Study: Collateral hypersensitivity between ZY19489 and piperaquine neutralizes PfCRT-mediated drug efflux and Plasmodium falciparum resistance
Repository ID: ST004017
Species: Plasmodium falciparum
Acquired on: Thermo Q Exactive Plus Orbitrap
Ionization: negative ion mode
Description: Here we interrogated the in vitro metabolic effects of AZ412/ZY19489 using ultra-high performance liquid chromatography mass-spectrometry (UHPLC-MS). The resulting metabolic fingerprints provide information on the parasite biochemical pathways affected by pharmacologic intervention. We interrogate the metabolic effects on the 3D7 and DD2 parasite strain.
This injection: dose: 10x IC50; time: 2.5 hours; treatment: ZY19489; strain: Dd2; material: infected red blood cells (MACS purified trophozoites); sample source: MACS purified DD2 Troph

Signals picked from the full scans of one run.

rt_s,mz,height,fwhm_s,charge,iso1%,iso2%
1254,372.232,9.9e4,5,-,-,-
1254,442.374,9.0e4,7,-,-,-
1254,451.428,8.0e4,32,-,-,-
1254,381.350,6.9e4,4,-,-,-
1255,254.213,7.8e4,22,-,-,-
1255,430.282,3.5e5,6,1,25,-
1255,441.371,3.3e5,8,-,-,-
1255,426.243,1.0e5,8,-,-,-
1255,475.263,7.9e4,3,-,-,-
1255,346.203,7.0e4,7,-,-,-
1256,279.164,4.6e5,5,1,16,-
1256,279.233,2.4e5,9,1,20,-
1256,379.298,1.7e5,20,-,-,-
1256,414.287,1.6e5,22,-,-,-
1256,262.182,1.4e5,6,-,-,-
1256,469.438,9.8e4,13,-,-,-
1256,497.397,7.8e4,18,-,-,-
1256,473.324,6.8e4,10,-,-,-
1256,487.376,6.5e4,11,-,-,-
1256,314.271,2.1e5,12,-,-,-
1256,361.272,1.2e5,8,-,-,-
1256,431.305,1.1e5,8,-,-,-
1256,447.337,7.5e4,9,-,-,-
1257,357.240,3.6e5,5,1,19,-
1257,411.360,1.9e5,8,1,24,-
1257,341.318,1.3e5,12,-,-,-
1257,372.255,1.1e5,6,-,-,-
1257,279.197,8.1e4,4,-,-,-
1258,419.293,5.1e5,16,1,26,-
1258,547.359,2.1e5,5,1,24,-
1258,439.282,1.9e5,6,-,-,-
1258,475.393,7.7e4,11,-,-,-
1258,410.365,7.2e4,10,-,-,-
1258,395.264,6.5e4,7,-,-,-
1258,397.308,5.7e5,14,-,-,-
1258,337.287,4.5e5,6,1,21,-
1258,413.376,3.8e5,11,-,-,-
1258,481.329,3.6e5,14,1,28,-
1258,401.339,3.5e5,13,1,25,-
1258,379.261,2.7e5,6,1,27,-
1258,376.250,2.4e5,10,1,23,-
1258,459.301,1.5e5,13,-,-,-
1258,373.264,1.3e5,6,-,-,-
1258,546.363,1.1e5,5,-,-,-
1258,482.313,8.3e4,12,-,-,-
1258,287.235,8.0e4,6,-,-,-
1258,331.240,7.9e4,5,-,-,-
1258,458.269,6.9e4,5,-,-,-
1259,383.293,2.6e5,39,-,-,-
1259,582.523,1.1e5,29,1,40,-
1259,569.232,1.1e5,4,-,-,-
1259,428.350,7.8e4,9,-,-,-
1260,258.208,4.0e5,5,1,17,-
1260,309.219,3.3e5,5,1,16,-
1260,421.381,2.3e5,6,1,29,-
1260,466.366,1.8e5,5,-,-,-
1260,389.246,1.6e5,6,-,-,-
1260,364.233,9.2e4,5,-,-,-
1260,496.293,7.2e4,6,-,-,-
1260,485.397,6.8e4,17,-,-,-
1261,293.188,2.7e5,5,1,16,-
1261,471.301,2.0e5,5,1,32,-
1261,410.292,1.2e5,12,-,-,-
1261,350.282,8.3e4,4,-,-,-
1261,258.150,7.8e4,5,-,-,-
1261,470.361,7.6e4,21,-,-,-
1261,439.392,7.0e4,6,-,-,-
1261,458.361,6.8e4,14,-,-,-
1261,439.319,4.3e5,14,1,26,-
1261,526.460,3.6e5,12,1,33,-
1261,485.280,2.4e5,5,1,27,27
1261,433.357,1.8e5,6,-,-,-
1261,374.235,1.8e5,6,-,-,-
1261,435.324,1.5e5,22,-,-,-
1261,395.365,1.2e5,11,-,-,-
1261,479.350,1.0e5,82,-,-,-
1261,430.330,9.7e4,10,-,-,-
1261,404.301,9.5e4,11,-,-,-
1261,554.491,9.2e4,9,-,-,-
1261,512.298,7.6e4,5,-,-,-
1261,416.322,7.6e4,7,-,-,-
1262,353.201,3.9e5,5,-,-,-
1262,424.392,3.2e5,10,1,27,-
1262,440.258,3.1e5,6,1,32,31
1262,467.277,1.0e5,5,-,-,-
1262,283.228,9.3e4,8,-,-,-
1262,397.381,9.1e4,5,-,-,-
1262,630.525,8.0e4,17,-,-,-
1262,521.360,7.4e4,89,-,-,-
1262,334.240,6.2e5,6,1,23,-
1262,452.387,2.4e5,10,1,26,-
1262,334.287,1.8e5,7,1,23,-
1262,380.282,1.7e5,9,1,27,-
1262,377.326,7.7e4,11,-,-,-
1264,464.303,5.2e5,12,-,-,-
1264,269.213,2.6e5,6,1,17,-
1264,452.303,2.4e5,5,1,25,-
1264,473.397,1.6e5,18,1,29,-
1264,414.379,9.7e4,11,-,-,-
1264,354.266,5.6e5,11,1,21,-
1264,455.350,3.4e5,28,1,27,-
1264,389.252,3.1e5,5,-,-,-
1264,428.258,1.6e5,6,-,-,-
1264,542.455,1.1e5,56,-,-,-
1264,382.297,1.1e5,8,-,-,-
1264,255.197,6.5e4,9,-,-,-
1265,359.256,6.1e5,5,1,19,-
1265,319.229,1.5e5,8,-,-,-
1265,366.227,1.1e5,5,-,-,-
1265,416.303,7.3e4,9,-,-,-
1265,373.308,6.4e4,5,-,-,-
1265,403.297,3.4e5,9,-,-,-
1265,390.339,1.8e5,5,1,26,-
1265,279.197,9.8e4,5,-,-,-
1265,579.476,9.4e4,22,-,-,-
1265,408.240,9.4e4,5,-,-,-
1265,316.229,8.2e4,13,-,-,-
1266,360.219,3.5e5,9,1,27,-
1266,445.309,2.3e5,7,-,-,-
1266,510.428,1.1e5,7,-,-,-
1266,447.325,9.2e4,48,-,-,-
1266,310.239,7.4e4,12,-,-,-
1267,428.314,2.2e5,7,1,22,-
1267,269.224,1.3e5,5,-,-,-
1267,474.264,1.2e5,14,-,-,-
1267,272.166,1.1e5,5,-,-,-
1267,413.275,7.9e4,6,-,-,-
1268,407.329,2.8e5,9,1,25,-
1268,554.528,1.8e5,7,1,35,-
1268,402.266,1.8e5,7,1,24,-
1268,773.536,1.7e5,87,1,37,-
1268,718.532,1.4e5,85,-,-,-
1268,394.334,1.0e5,9,-,-,-
1268,658.592,9.6e4,7,1,43,-
1268,441.290,8.2e4,10,-,-,-
1268,360.255,6.5e4,13,-,-,-
1268,475.263,4.1e5,5,1,25,-
1268,455.423,2.9e5,9,1,31,-
1268,454.355,1.9e5,8,1,25,-
1268,397.228,1.9e5,5,-,-,-
1268,458.317,1.1e5,9,-,-,-
1268,673.483,9.0e4,95,1,42,-
1269,410.365,1.0e5,6,-,-,-
1269,325.251,6.6e4,5,-,-,-
1269,263.213,1.4e5,5,-,-,-
1269,313.239,1.2e5,6,-,-,-
1269,359.235,1.1e5,5,-,-,-
1269,336.219,9.5e4,7,-,-,-
1269,503.350,9.2e4,39,-,-,-
1269,475.355,7.1e4,29,-,-,-
1270,250.145,6.2e5,5,1,14,-
1270,413.340,3.8e5,7,1,25,-
1270,357.277,2.9e5,7,1,21,-
1270,482.361,2.3e5,9,1,30,-
1270,342.266,2.2e5,8,1,17,-
1270,275.166,1.9e5,5,-,-,-
1270,421.228,1.4e5,5,-,-,-
1270,476.321,1.1e5,5,-,-,-
1270,330.208,7.6e4,7,-,-,-
1271,336.255,2.6e5,7,1,21,-
1271,477.317,1.7e5,5,1,28,-
1271,362.271,1.3e5,8,-,-,-
1271,422.340,7.1e4,25,-,-,-
1271,467.350,6.2e5,11,1,25,-
1271,717.529,5.6e5,111,-,-,-
1271,333.208,1.5e5,7,-,-,-
1271,528.475,1.1e5,9,-,-,-
1271,347.235,1.1e5,7,-,-,-
1272,271.228,1.7e5,5,-,-,-
1272,443.306,1.5e5,12,1,42,-
1272,290.213,1.0e5,6,-,-,-
1272,610.591,9.9e4,16,-,-,-
1272,369.313,9.7e4,10,-,-,-
1272,455.270,9.6e4,7,-,-,-
1272,510.417,9.3e4,8,-,-,-
1272,305.213,1.8e5,10,-,-,-
1272,308.224,1.1e5,7,-,-,-
1272,441.254,1.0e5,5,-,-,-
1272,295.228,8.5e4,11,-,-,-
1272,426.343,7.1e4,9,-,-,-
1273,376.323,4.7e5,7,1,27,-
1273,771.520,1.1e5,55,-,-,-
1273,550.460,9.3e4,9,-,-,-
1273,835.536,8.6e4,54,1,50,-
1273,483.309,8.4e4,6,-,-,-
1273,492.382,7.2e4,24,-,-,-
1273,769.504,6.7e4,61,-,-,-
1273,444.345,6.7e4,8,-,-,-
1274,431.342,4.6e5,6,1,27,31
1274,262.182,2.0e5,7,-,-,-
1274,258.208,1.8e5,6,-,-,-
1274,410.256,1.8e5,6,-,-,-
1274,430.282,1.4e5,6,-,-,-
1274,416.293,1.0e5,5,-,-,-
1274,376.263,2.1e5,6,1,23,32
1274,406.238,7.6e4,5,-,-,-
1274,459.337,6.7e4,5,-,-,-
1275,269.213,2.6e5,5,1,19,-
1275,447.337,2.5e5,9,1,25,26
1275,483.381,3.1e5,6,1,27,-
